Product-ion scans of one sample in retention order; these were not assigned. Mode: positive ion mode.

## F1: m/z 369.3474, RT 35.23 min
(351.3316 38)  (327.1516 58)  (324.3675 47)  (313.3119 21)  (287.2366 100)  (285.2240 26)  (273.1894 44)  (259.2138 61)  (257.1949 47)  (247.2681 26)  (243.1648 93)  (233.1466 93)  (229.1562 37)  (219.1524 24)  (217.0977 22)  (215.1678 35)  (203.1947 51)  (189.0477 42)  (175.0703 22)  (161.0332 43)  (147.0115 42)  (135.1563 49)

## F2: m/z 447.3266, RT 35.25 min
(438.3895 7)  (432.3275 27)  (431.1367 48)  (430.2442 16)  (429.3117 56)  (412.2942 11)  (411.3726 25)  (402.7066 11)  (387.0063 17)  (377.3431 12)  (343.0361 8)  (329.0493 8)  (307.8240 7)  (307.1473 51)  (296.2600 7)  (293.1664 8)  (289.1168 100)  (229.1853 12)  (227.9944 15)  (149.0012 7)  (141.1130 82)  (85.0585 27)

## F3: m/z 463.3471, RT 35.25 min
(445.3644 13)  (358.6502 12)  (327.1933 100)  (309.2055 14)  (304.6975 12)  (264.3212 12)  (245.1610 12)  (243.0163 13)  (194.7726 16)  (179.1503 13)  (145.8427 15)  (139.0733 18)  (137.1592 13)  (136.8264 12)  (113.0330 11)

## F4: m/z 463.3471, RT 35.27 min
(454.5298 5)  (446.0840 56)  (445.2870 100)  (427.3680 5)  (421.2078 6)  (417.4050 10)  (412.7446 4)  (406.1468 7)  (405.2039 17)  (403.2229 24)  (387.2347 6)  (381.1938 6)  (379.2053 5)  (378.0844 15)  (374.2826 4)  (339.0630 4)  (327.2613 22)  (325.1676 4)  (319.0392 5)  (316.9792 4)  (281.1679 6)  (229.0141 4)

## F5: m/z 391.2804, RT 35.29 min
(279.0979 100)  (261.0382 21)  (166.9967 19)  (148.9644 85)  (113.0866 25)

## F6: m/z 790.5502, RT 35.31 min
(775.0258 4)  (773.5422 8)  (772.6584 58)  (756.5891 10)  (754.6030 4)  (753.3745 6)  (748.7244 4)  (747.2726 5)  (731.7485 16)  (730.4950 4)  (717.4429 4)  (705.3997 7)  (670.6014 5)  (650.7175 4)  (649.6306 9)  (605.6553 100)  (591.4280 9)  (563.5168 5)  (558.4252 4)  (512.9688 4)  (503.3626 4)  (184.0462 8)

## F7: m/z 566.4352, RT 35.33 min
(566.4306 10)  (550.4188 4)  (549.4373 16)  (548.3837 17)  (531.4033 6)  (507.3580 7)  (372.0522 5)  (369.2930 100)

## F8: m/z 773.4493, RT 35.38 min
(773.4581 63)  (756.5468 25)  (755.5144 30)  (745.1776 8)  (731.1595 13)  (727.2086 8)  (714.7499 11)  (713.4213 18)  (712.3804 8)  (699.3822 10)  (691.1370 15)  (675.6317 19)  (653.3828 30)  (651.4139 8)  (633.5380 7)  (563.4219 7)  (533.3052 8)  (487.3200 10)  (400.2947 7)  (335.3226 7)  (184.9633 14)  (184.0418 100)

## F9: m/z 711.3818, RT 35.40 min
(702.5521 40)  (694.5295 41)  (693.3965 73)  (670.3022 18)  (667.4083 42)  (660.4376 14)  (653.4939 89)  (652.6973 25)  (651.4360 23)  (648.3422 23)  (626.2543 26)  (613.0802 55)  (611.6714 18)  (591.5021 24)  (587.6925 25)  (583.8688 15)  (571.4495 100)  (493.1066 14)  (491.4367 14)  (466.2359 23)  (393.6900 19)  (373.2580 20)

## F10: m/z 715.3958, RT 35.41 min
(715.3962 82)  (659.3334 26)  (603.2722 100)  (547.2097 17)

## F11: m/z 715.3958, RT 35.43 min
(659.3744 100)  (603.3110 12)

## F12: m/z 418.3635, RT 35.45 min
(401.3298 100)  (400.4535 16)  (376.1194 3)  (375.3112 4)  (374.0097 4)  (359.2251 5)  (358.2146 6)  (345.1193 9)  (333.0850 3)

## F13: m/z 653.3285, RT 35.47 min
(653.3295 100)  (597.2667 65)  (541.2048 14)  (447.1653 4)  (367.1989 11)  (337.1890 7)  (311.1371 11)  (297.1210 3)  (283.1057 6)  (281.1267 6)  (184.0712 5)

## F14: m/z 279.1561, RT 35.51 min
(262.2658 4)  (261.2103 30)  (251.2220 7)  (243.0888 11)  (235.1599 4)  (223.1645 5)  (221.1018 3)  (219.0659 7)  (209.2048 4)  (204.9930 100)  (179.1713 3)  (177.0722 5)  (166.9702 29)  (157.0074 4)  (149.0569 18)

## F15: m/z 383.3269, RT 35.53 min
(365.2822 100)  (355.3376 23)  (339.3492 5)  (327.3701 5)  (325.3545 10)  (323.2207 6)  (313.3853 5)  (309.2040 6)  (295.2477 5)  (285.2397 5)  (273.2314 5)  (271.2578 9)  (257.2316 5)  (247.2126 9)  (245.2002 6)  (243.1643 7)  (217.2332 5)  (205.2187 5)  (203.1615 5)  (191.2411 7)  (189.1804 6)  (175.2034 7)

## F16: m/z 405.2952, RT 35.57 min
(365.8933 6)  (149.0215 100)  (128.9523 5)  (109.0996 3)

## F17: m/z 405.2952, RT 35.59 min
(387.3104 34)  (369.3492 3)  (360.9243 6)  (359.3441 3)  (307.1390 6)  (293.2299 28)  (289.1664 20)  (288.3095 3)  (279.1983 32)  (275.1241 99)  (265.1788 8)  (261.1738 100)  (259.7495 4)  (251.1526 3)  (247.1028 25)  (149.0493 19)  (141.1386 17)  (127.0809 47)  (113.0673 39)  (99.1382 8)

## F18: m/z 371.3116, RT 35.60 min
(355.0954 28)  (353.2010 8)  (329.0002 18)  (259.0988 100)  (241.0691 29)  (195.0391 4)  (146.9770 22)  (128.9534 20)  (111.0845 3)

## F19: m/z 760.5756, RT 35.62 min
(743.6676 9)  (742.5923 24)  (715.5259 7)  (675.2738 3)  (619.5620 4)  (575.5660 10)  (505.1231 4)  (504.1644 3)  (429.1392 4)  (281.0207 5)  (184.0317 100)

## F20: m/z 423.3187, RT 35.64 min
(414.8484 42)  (406.2595 22)  (405.3064 100)  (393.4788 4)  (387.2449 26)  (381.2277 6)  (379.7448 5)  (367.3507 11)  (365.2152 19)  (363.1402 19)  (361.0530 5)  (346.3838 7)  (345.3097 4)  (339.0711 11)  (325.2417 7)  (310.0208 5)  (303.1535 4)  (239.1805 8)  (208.7935 9)  (202.1947 4)  (165.0565 7)  (137.0802 5)

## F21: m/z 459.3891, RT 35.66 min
(451.0900 8)  (450.1704 14)  (442.2516 65)  (441.2594 100)  (429.6829 6)  (428.6620 8)  (423.3846 9)  (414.8969 9)  (403.1735 84)  (401.1404 14)  (400.2021 11)  (399.0794 19)  (386.7948 6)  (375.0799 6)  (369.1632 6)  (368.1835 5)  (339.2964 10)  (330.8542 7)  (327.2743 9)  (325.6780 6)  (317.1495 10)  (311.1773 10)

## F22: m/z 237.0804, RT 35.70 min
(237.0805 7)  (195.0337 100)  (134.9770 10)  (116.9667 79)

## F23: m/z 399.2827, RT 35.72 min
(399.2834 100)  (381.3103 12)  (363.3029 2)  (299.1579 13)  (269.1870 2)  (255.1906 2)  (247.2395 2)  (243.0963 2)  (225.0857 1)  (201.1251 1)  (199.0703 37)  (173.0941 3)  (143.0086 4)  (129.0531 11)  (121.0635 2)  (111.0428 14)  (109.0995 1)  (101.0951 4)  (101.0587 8)  (98.9830 2)  (95.0846 2)

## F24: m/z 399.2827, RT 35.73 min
(381.2769 88)  (363.2715 3)  (299.0906 100)  (273.1678 8)  (269.1558 3)  (255.1185 32)  (198.9843 12)  (129.0466 3)

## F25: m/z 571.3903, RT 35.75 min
(563.0618 19)  (562.4466 42)  (554.4208 100)  (553.3333 70)  (543.4366 11)  (541.2964 14)  (536.4548 10)  (535.7010 11)  (528.6855 9)  (527.7647 18)  (513.4060 8)  (512.5557 14)  (511.3171 21)  (509.1326 8)  (488.3842 7)  (487.1758 15)  (486.0831 12)  (441.4548 9)  (434.8922 7)  (372.1785 13)  (371.2261 12)  (365.3305 9)

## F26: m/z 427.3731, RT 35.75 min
(334.0764 4)  (315.1538 4)  (301.1385 4)  (269.2061 4)  (147.0637 4)  (129.0531 62)  (111.0428 100)  (101.0586 58)

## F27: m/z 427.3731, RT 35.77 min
(409.4296 5)  (287.1893 26)  (269.1843 100)  (128.9823 11)  (111.0273 4)

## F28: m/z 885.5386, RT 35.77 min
(798.4926 12)  (645.2982 4)  (644.1923 4)  (625.5137 6)  (480.6845 4)  (469.2242 4)  (441.5139 4)  (420.1989 4)  (419.3878 4)  (404.9441 6)  (374.6911 5)  (341.2984 18)  (341.2429 22)  (311.3699 4)  (300.7715 4)  (285.2184 12)  (283.0156 14)  (231.9001 4)  (185.0748 9)  (184.0710 100)  (148.1281 4)  (106.8792 5)

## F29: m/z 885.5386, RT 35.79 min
(868.6388 5)  (867.1138 5)  (800.5194 6)  (798.4237 7)  (625.6121 100)  (341.1977 20)

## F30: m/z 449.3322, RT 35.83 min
(432.4234 26)  (431.3961 100)  (421.7439 14)  (413.4507 6)  (406.9901 15)  (405.1144 9)  (403.2974 11)  (393.2135 51)  (391.1884 14)  (389.2173 38)  (373.0322 5)  (370.3376 5)  (366.8942 6)  (365.1528 14)  (363.6635 6)  (361.1461 6)  (353.0414 7)  (319.2316 8)  (285.0315 5)  (267.8280 7)  (255.1159 21)  (243.1453 9)

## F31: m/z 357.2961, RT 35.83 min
(326.8498 27)  (317.8570 5)  (316.8547 100)  (298.8441 4)  (287.0035 8)  (267.9647 39)  (227.9229 5)  (133.0487 4)  (115.0378 50)

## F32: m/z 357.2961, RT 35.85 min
(348.8357 4)  (340.2814 11)  (339.2399 30)  (313.1047 3)  (297.0020 6)  (245.1361 100)  (227.2757 12)  (133.0477 25)  (114.9822 42)

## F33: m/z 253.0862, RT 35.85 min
(239.9156 13)  (235.2006 7)  (235.1651 6)  (229.9206 49)  (217.1916 5)  (211.0286 15)  (195.0334 32)  (192.9999 15)  (168.9820 100)  (150.9715 6)  (150.9538 14)  (138.9917 5)  (137.1308 4)  (132.9615 16)  (126.9353 8)  (123.1163 5)  (121.0995 4)  (116.9666 35)  (109.1000 5)  (108.9253 46)  (98.9833 5)  (95.0846 8)

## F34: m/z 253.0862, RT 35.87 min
(236.2612 5)  (235.1216 89)  (225.2218 4)  (217.1843 12)  (210.9585 74)  (207.1716 7)  (197.0808 9)  (194.9744 100)  (193.0510 33)  (176.9938 7)  (174.8779 5)  (169.0527 7)  (151.0458 6)  (125.1326 4)  (59.0524 21)

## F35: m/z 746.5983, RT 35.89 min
(729.4595 20)  (728.3972 13)  (673.0735 4)  (662.0970 3)  (648.6743 4)  (631.6267 4)  (605.6187 17)  (561.5685 4)  (547.3712 10)  (522.5464 3)  (339.2476 4)  (183.9719 100)

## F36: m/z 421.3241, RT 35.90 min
(421.3266 100)  (403.4024 3)  (365.3008 10)  (365.2487 5)  (363.2727 4)  (321.1394 5)  (206.0217 3)  (179.9322 3)  (155.0085 35)  (145.0379 4)  (109.1478 3)  (109.1001 11)  (98.9832 10)  (97.0996 4)  (95.0843 7)

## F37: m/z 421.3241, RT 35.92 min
(421.3245 100)  (404.2971 20)  (403.3088 45)  (386.2693 3)  (385.2074 3)  (377.3086 4)  (367.1814 3)  (365.4272 18)  (363.1879 9)  (361.2943 6)  (347.3532 4)  (339.3858 3)  (309.1623 8)  (307.1299 3)  (301.2768 9)  (295.1449 12)  (294.0516 4)  (283.1562 5)  (277.0914 5)  (275.1772 4)  (267.2012 7)  (154.9830 18)

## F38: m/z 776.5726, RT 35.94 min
(759.5601 14)  (758.5283 83)  (740.5835 11)  (733.5688 11)  (732.4410 6)  (731.4315 6)  (717.3221 6)  (692.3147 3)  (691.6727 6)  (662.6271 4)  (650.1940 3)  (646.4445 5)  (642.3473 4)  (636.4950 19)  (635.5681 41)  (591.6088 46)  (504.5098 4)  (460.1015 3)  (457.3741 3)  (433.4867 4)  (428.3322 3)  (184.0837 100)

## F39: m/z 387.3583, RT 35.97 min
(369.3091 100)  (331.1264 6)  (301.1755 6)  (287.2421 24)  (275.1638 10)  (273.2146 8)  (261.2549 13)  (259.1892 8)  (247.2051 7)  (243.2179 6)  (233.1782 19)  (221.2106 7)  (219.1823 8)  (215.1417 4)  (207.1626 8)  (205.0989 5)  (203.1927 6)  (193.1883 5)  (179.1276 6)  (175.1076 6)  (161.1189 5)  (85.0374 9)

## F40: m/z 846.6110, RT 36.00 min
(829.3835 9)  (828.5691 51)  (818.9030 4)  (814.7855 5)  (810.5800 15)  (803.6235 6)  (790.5548 6)  (787.5022 24)  (759.6315 24)  (754.6855 4)  (748.7390 8)  (725.3254 4)  (701.7151 6)  (679.3461 5)  (663.5867 5)  (661.6091 100)  (638.7269 4)  (628.3943 5)  (606.3225 4)  (564.3726 5)  (563.5957 7)  (184.0003 13)

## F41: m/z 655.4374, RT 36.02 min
(647.1651 10)  (639.2307 15)  (638.4699 100)  (637.3754 32)  (635.2471 14)  (623.3705 11)  (620.6539 10)  (613.4396 8)  (611.0709 13)  (609.3585 11)  (599.4098 54)  (597.9376 7)  (597.3354 17)  (596.2222 11)  (595.2325 10)  (571.2907 11)  (570.5395 16)  (568.2430 8)  (557.5006 8)  (549.3196 12)  (493.4909 8)  (349.1169 7)

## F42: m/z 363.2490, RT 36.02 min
(345.1898 5)  (334.1461 6)  (328.1463 6)  (322.8500 35)  (317.3426 7)  (307.1039 11)  (271.9614 8)  (251.0440 10)  (185.8604 5)  (166.1312 6)  (149.9144 6)  (149.0216 100)  (133.0861 10)  (122.8898 5)  (106.0709 5)

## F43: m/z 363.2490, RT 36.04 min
(345.9972 6)  (345.1518 22)  (335.8217 3)  (305.1117 6)  (265.1739 22)  (247.0515 100)  (246.1077 6)  (195.1169 5)  (148.9150 23)  (99.0901 30)

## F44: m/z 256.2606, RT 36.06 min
(239.1630 75)  (238.1394 100)  (228.1988 6)  (221.1095 7)  (220.1432 23)  (214.2020 11)  (210.1064 6)  (199.0474 4)  (198.0731 5)  (197.1888 7)  (196.1391 10)  (182.9125 7)  (179.1404 6)  (173.1835 6)  (159.0275 3)  (157.0892 6)  (143.0817 4)  (130.1060 6)  (129.1707 3)  (124.0168 5)  (100.1318 6)

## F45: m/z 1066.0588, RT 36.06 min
(917.8227 6)  (830.3699 4)  (720.3560 4)  (642.6442 4)  (627.2671 4)  (602.0544 16)  (597.2806 3)  (574.0606 7)  (546.0288 100)  (518.0273 7)  (257.0453 5)  (246.9511 4)  (222.0421 4)  (165.9727 5)  (138.0531 15)  (122.0453 4)  (110.0588 8)  (102.9773 3)

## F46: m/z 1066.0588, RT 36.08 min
(1033.7067 3)  (981.2565 9)  (602.0802 100)  (546.0743 30)

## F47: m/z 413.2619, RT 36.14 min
(413.2645 100)  (404.3624 2)  (396.3684 8)  (395.2789 32)  (394.1040 2)  (377.3042 4)  (367.3971 3)  (355.1549 5)  (353.2521 7)  (352.4140 6)  (331.0789 3)  (325.3265 3)  (313.1750 4)  (302.1941 3)  (301.1913 43)  (297.2399 4)  (287.2707 10)  (273.1639 8)  (269.1829 31)  (255.2419 25)  (189.0216 5)  (128.9795 3)

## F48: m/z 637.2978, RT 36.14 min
(637.2964 13)  (581.2356 100)  (525.1732 41)  (469.1119 4)  (393.0822 16)  (337.0196 8)  (185.0749 4)  (184.0711 26)

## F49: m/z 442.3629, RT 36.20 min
(425.3055 100)  (424.3380 81)  (415.1101 14)  (407.3765 13)  (398.3219 7)  (397.4707 31)  (396.2510 10)  (383.0688 9)  (382.0930 33)  (368.9994 21)  (357.2031 44)  (340.4229 9)  (327.3574 12)  (324.1093 11)  (323.3637 14)  (313.2556 8)  (296.3585 8)  (284.2834 20)  (283.2255 7)  (271.2933 13)  (245.2888 8)  (242.2295 11)

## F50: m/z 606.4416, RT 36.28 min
(589.3301 5)  (588.5190 31)  (443.4850 4)  (366.2591 4)  (183.9795 100)

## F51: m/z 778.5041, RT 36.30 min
(769.4598 17)  (761.4353 34)  (760.4924 100)  (750.9685 11)  (742.3861 18)  (735.4111 42)  (719.3931 24)  (691.5919 12)  (660.2598 12)  (659.4789 17)  (637.6879 38)  (624.2864 10)  (605.6982 14)  (586.1831 14)  (582.8647 17)  (578.5138 14)  (560.5431 17)  (512.2368 13)  (418.2004 12)  (377.3668 11)  (184.9981 13)  (183.9697 74)

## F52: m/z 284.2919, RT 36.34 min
(274.7782 5)  (267.2225 98)  (266.1905 100)  (265.2669 6)  (249.1742 21)  (240.0602 14)  (225.1562 6)  (213.0344 6)  (210.1025 13)  (206.1832 5)  (204.1855 5)  (192.1646 15)  (186.9622 5)  (184.1459 12)  (177.1019 8)  (166.2034 11)  (153.1048 8)  (152.1490 5)  (130.1202 4)  (112.1327 13)  (99.1386 5)  (89.1079 5)

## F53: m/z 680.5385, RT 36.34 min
(518.4849 4)  (502.4918 3)  (500.4758 3)  (280.2603 10)  (262.2497 100)  (250.2500 10)

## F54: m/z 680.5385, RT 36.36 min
(663.4786 6)  (662.4722 9)  (627.1340 3)  (518.4855 37)  (502.5624 16)  (500.4687 100)  (262.1907 63)

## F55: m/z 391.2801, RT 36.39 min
(279.0625 100)  (261.0410 21)  (166.9484 19)  (148.9094 85)  (113.0451 26)  (71.0843 6)

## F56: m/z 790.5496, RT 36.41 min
(780.8435 4)  (773.4918 5)  (772.5414 20)  (747.4971 5)  (731.4900 19)  (716.4973 4)  (667.0767 7)  (649.8564 8)  (628.5854 5)  (605.6132 100)  (591.3258 18)  (546.9991 5)  (461.0126 4)  (435.0366 4)  (406.3403 4)  (367.2915 4)  (184.1360 11)

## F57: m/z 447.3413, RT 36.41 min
(417.7808 25)  (407.7834 100)  (406.7916 13)  (405.2484 13)  (398.3564 11)  (358.8936 55)  (356.8958 27)  (318.8534 12)  (262.2153 10)  (230.9692 12)  (179.0334 17)  (165.1733 12)  (149.0219 62)  (128.9510 13)  (121.0627 11)  (112.0694 11)  (98.0743 10)

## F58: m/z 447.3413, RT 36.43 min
(438.9710 11)  (431.1998 95)  (430.3472 66)  (429.3122 80)  (411.2805 19)  (403.3092 25)  (391.0218 19)  (389.2768 19)  (387.2102 50)  (362.0045 19)  (359.2305 15)  (345.2657 11)  (343.4130 15)  (339.7119 9)  (327.1884 18)  (314.2581 15)  (313.3674 33)  (307.1399 100)  (289.1010 97)  (174.9835 11)  (167.0058 10)  (149.0751 11)

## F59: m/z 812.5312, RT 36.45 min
(795.6317 7)  (794.6470 23)  (790.1707 6)  (776.4458 7)  (774.6957 4)  (766.5341 4)  (756.6342 10)  (754.5408 6)  (753.5638 43)  (752.5344 10)  (739.2396 7)  (725.5360 100)  (714.6898 50)  (672.0923 4)  (627.5361 54)  (605.6343 64)  (594.3458 15)  (593.4538 4)  (457.1441 5)  (454.2836 5)  (207.9389 99)  (184.0189 11)

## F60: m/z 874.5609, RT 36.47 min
(867.5353 4)  (865.1111 16)  (857.8456 4)  (856.5562 45)  (840.1392 3)  (839.1989 3)  (830.9916 6)  (816.7626 4)  (815.7603 8)  (798.7126 3)  (789.4685 28)  (787.4757 43)  (773.6691 5)  (754.7931 8)  (689.6915 100)  (590.2257 5)  (476.3419 3)  (336.0961 3)

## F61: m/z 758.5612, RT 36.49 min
(741.6870 6)  (740.6415 38)  (723.6635 4)  (714.5435 4)  (702.2936 3)  (699.4646 12)  (698.2693 5)  (673.9142 5)  (617.5980 14)  (599.5741 4)  (522.4370 6)  (520.3168 3)  (504.1263 8)  (503.1303 40)  (494.3587 5)  (430.0929 5)  (429.0552 19)  (415.0799 4)  (355.0742 4)  (340.9495 6)  (280.9796 34)  (184.0013 100)

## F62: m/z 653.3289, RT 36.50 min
(653.3282 46)  (447.1637 100)  (417.1538 21)  (401.2037 18)  (391.1025 57)  (383.1938 33)  (369.1771 6)  (361.0918 14)  (353.1832 63)  (335.0405 6)  (323.1733 22)  (297.1208 8)  (267.1114 5)  (259.0101 8)  (245.0907 40)  (241.0594 17)  (211.0491 12)  (189.0287 17)  (184.0706 5)  (159.0186 5)  (147.0189 10)  (117.0087 49)

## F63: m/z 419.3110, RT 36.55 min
(419.3078 12)  (404.2868 4)  (232.8586 5)  (217.7858 6)  (204.7976 6)  (149.0214 100)  (135.0784 6)  (128.9511 7)  (117.0682 14)  (99.9476 5)

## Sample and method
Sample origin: Homo sapiens
Acquired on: LTQ Orbitrap Velos
Material: cultured lung cells, lipid extract
Strain: Calu-3
Treatment: pandemic H1N1 influenza virus (Cal04)
Extract: MPLEx chloroform/methanol, organic phase (lipids)
Method: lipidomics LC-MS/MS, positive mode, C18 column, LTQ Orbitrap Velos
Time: 36 h
Study: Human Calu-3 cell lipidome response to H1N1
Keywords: omics, lipidomics, H7N9
Accession: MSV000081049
